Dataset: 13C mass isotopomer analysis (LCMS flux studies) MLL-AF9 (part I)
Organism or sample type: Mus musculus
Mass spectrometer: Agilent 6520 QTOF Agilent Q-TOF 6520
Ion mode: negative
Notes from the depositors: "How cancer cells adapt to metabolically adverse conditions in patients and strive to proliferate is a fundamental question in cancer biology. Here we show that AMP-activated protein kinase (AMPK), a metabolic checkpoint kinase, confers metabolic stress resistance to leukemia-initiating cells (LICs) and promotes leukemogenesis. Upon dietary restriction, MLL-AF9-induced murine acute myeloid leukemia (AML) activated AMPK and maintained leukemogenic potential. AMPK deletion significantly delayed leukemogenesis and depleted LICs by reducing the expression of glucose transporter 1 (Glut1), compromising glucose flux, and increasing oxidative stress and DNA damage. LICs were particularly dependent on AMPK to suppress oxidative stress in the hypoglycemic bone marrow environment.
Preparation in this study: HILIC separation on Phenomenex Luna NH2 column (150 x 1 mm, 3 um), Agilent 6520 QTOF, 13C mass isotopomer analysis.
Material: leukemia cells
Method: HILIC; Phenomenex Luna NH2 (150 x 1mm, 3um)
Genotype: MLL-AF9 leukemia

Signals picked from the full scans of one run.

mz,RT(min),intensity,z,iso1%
794.946,2.34,2.9e3,-,-
539.337,2.34,2.8e3,-,-
944.943,2.34,2.6e3,-,-
1080.683,2.34,2.6e3,-,-
894.944,2.34,2.5e3,-,-
994.936,2.34,2.2e3,-,-
624.384,2.34,2.1e3,-,-
804.529,2.34,1.4e3,-,-
168.042,2.34,1.3e3,-,-
1063.695,2.34,1.3e3,-,-
1039.679,2.36,5.6e3,1,57
134.046,2.36,5.4e3,-,-
1081.690,2.36,5.4e3,1,48
1010.567,2.36,3.3e3,-,-
389.154,2.36,3.0e3,-,-
1065.697,2.36,2.2e3,-,-
694.958,2.36,2.1e3,-,-
644.957,2.36,1.8e3,-,-
1084.691,2.36,1.3e3,-,-
390.823,2.36,1.2e3,-,-
616.288,2.38,5.2e3,1,36
590.258,2.38,5.1e3,1,26
656.401,2.38,3.8e3,1,53
336.265,2.38,2.8e3,-,-
296.081,2.38,2.7e3,-,-
356.103,2.38,2.7e3,-,-
1190.578,2.38,2.5e3,1,74
576.291,2.38,2.0e3,-,-
241.082,2.38,1.7e3,-,-
632.264,2.38,1.5e3,-,-
594.966,2.38,1.5e3,-,-
544.964,2.38,1.5e3,-,-
430.971,2.38,1.3e3,-,-
656.409,2.39,4.0e3,1,50
634.262,2.39,1.7e3,-,-
480.968,2.39,1.3e3,-,-
495.358,2.39,1.2e3,-,-
277.058,2.41,5.7e3,1,16
806.565,2.41,4.8e3,1,54
756.499,2.41,4.0e3,-,-
